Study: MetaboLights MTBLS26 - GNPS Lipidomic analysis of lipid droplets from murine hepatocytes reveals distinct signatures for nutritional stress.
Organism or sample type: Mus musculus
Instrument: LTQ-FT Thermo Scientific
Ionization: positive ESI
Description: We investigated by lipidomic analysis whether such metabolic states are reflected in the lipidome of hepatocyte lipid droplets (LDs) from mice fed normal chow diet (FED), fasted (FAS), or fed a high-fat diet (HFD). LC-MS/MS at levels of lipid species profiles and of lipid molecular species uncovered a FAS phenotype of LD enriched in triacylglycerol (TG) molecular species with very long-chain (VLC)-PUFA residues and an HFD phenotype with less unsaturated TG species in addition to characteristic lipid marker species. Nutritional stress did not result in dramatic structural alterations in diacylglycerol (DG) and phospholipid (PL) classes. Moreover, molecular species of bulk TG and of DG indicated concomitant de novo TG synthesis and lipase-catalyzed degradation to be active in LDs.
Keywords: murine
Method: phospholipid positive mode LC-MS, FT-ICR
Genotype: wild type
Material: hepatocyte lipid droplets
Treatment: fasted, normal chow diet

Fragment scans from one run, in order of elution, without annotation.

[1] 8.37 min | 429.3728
163.0084	15
164.9715	100
175.0381	7
177.0014	6
191.0319	7
205.0263	21
218.9942	9
340.9786	11
401.2638	15
411.2986	16

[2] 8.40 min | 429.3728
163.0079	14
165.0060	100
175.1218	6
177.0089	5
191.1305	8
205.0497	21
219.0309	8
340.9974	12
401.2854	15
411.3089	15

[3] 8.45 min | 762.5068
440.3240	7
621.5167	57
718.9999	21
719.5715	100

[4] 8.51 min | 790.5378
184.0546	8
649.4677	100
692.6556	6
747.3173	20
772.4194	14

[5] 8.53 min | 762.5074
184.1909	15
313.2727	5
390.4546	5
621.4700	100
719.4598	100

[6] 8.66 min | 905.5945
283.0262	13
287.0052	43
577.5488	15
603.3664	33
604.1285	31
605.4688	100
623.3532	20
645.3813	31
837.6766	12
887.5660	41

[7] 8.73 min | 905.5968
282.8998	17
286.9887	46
577.5169	23
600.4315	23
603.4664	42
604.5462	43
605.4843	100
623.5392	22
645.4618	24
887.6886	23

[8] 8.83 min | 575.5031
148.9866	26
163.0312	23
175.0442	21
239.0006	39
245.2760	30
263.1530	82
265.2741	22
313.2353	44
319.1767	100
501.5085	28

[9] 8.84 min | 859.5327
283.0069	22
393.7754	25
559.4666	41
563.6838	25
574.3911	51
599.3281	21
674.3654	30
771.5868	17
779.8597	16
840.4149	100

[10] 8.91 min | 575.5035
149.0259	21
163.0843	24
175.0792	26
237.1388	20
239.0645	31
245.2436	27
263.1285	83
313.1737	34
319.1931	100
501.5172	29

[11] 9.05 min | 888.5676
485.4013	43
509.2359	15
600.5934	13
653.2283	13
760.8540	34
787.3213	13
828.5087	13
842.7227	20
870.4623	100
871.0400	16

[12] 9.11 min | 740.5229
428.3161	7
474.2589	10
599.5391	100
697.4775	16

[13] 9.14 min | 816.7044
184.0642	100
185.1096	16
461.3153	34
462.3595	40
543.6278	5
647.5815	8
739.5588	9
773.3430	7
798.5267	51

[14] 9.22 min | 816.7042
184.0397	100
185.1099	19
461.2869	48
462.3401	29
506.0145	5
647.5591	6
675.6637	14
759.3687	7
763.0991	8
798.5484	79

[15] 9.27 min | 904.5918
286.8566	100
288.0754	9
599.2337	14
602.5290	8
603.5077	10
604.4344	29
624.6339	7
784.4550	20
836.3362	7
886.5582	16

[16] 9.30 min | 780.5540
183.9886	100
625.5027	12
721.5114	14
737.4374	5

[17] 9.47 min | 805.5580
183.9752	100
184.9450	15
650.4335	46

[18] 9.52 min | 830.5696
373.2264	9
477.4127	30
534.4964	14
550.0889	24
550.6897	17
552.3180	18
645.3355	23
743.4005	39
771.4844	100
787.5068	13

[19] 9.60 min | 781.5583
183.9635	100
184.9916	16
626.5242	13

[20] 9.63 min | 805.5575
183.9969	100
184.9571	21
650.4985	45
746.5548	7
763.1387	4

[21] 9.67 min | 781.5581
183.9833	100
184.9978	14
626.5412	12
640.4116	4
722.3889	5

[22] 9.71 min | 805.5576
183.9709	100
185.0752	10
650.4216	34

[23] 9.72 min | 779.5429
183.9692	14
367.4081	5
624.4055	100
750.1370	7

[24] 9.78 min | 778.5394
183.9759	74
313.3740	6
476.5364	5
595.3433	6
623.4305	100
654.6608	24
719.4880	49
721.5102	11
760.4771	6

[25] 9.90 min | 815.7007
183.9457	100
461.1854	45
462.3453	5
674.4125	8
692.6005	4
756.4576	4
772.3969	25
797.4543	25

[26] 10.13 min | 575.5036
149.0711	23
161.0424	19
163.0525	23
175.0182	23
239.1257	35
245.1455	24
263.1559	83
313.1734	24
319.1703	100
501.4013	29

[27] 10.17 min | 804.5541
183.9781	100
550.3074	4
649.4486	23
745.3645	19
760.1671	4
761.5245	7

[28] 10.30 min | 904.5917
287.0053	100
288.1391	26
599.5071	22
604.5955	9
621.5867	8
648.2324	11
700.4999	8
784.7273	4
816.7797	8
868.8616	8

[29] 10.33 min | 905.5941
283.0403	24
287.0112	100
287.9929	9
604.4622	29
605.5740	57
623.5527	33
631.6055	15
645.5187	62
846.5503	15
887.4058	16

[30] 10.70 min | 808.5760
183.9703	100
184.9595	24
185.9918	5
552.1623	7
623.3774	26
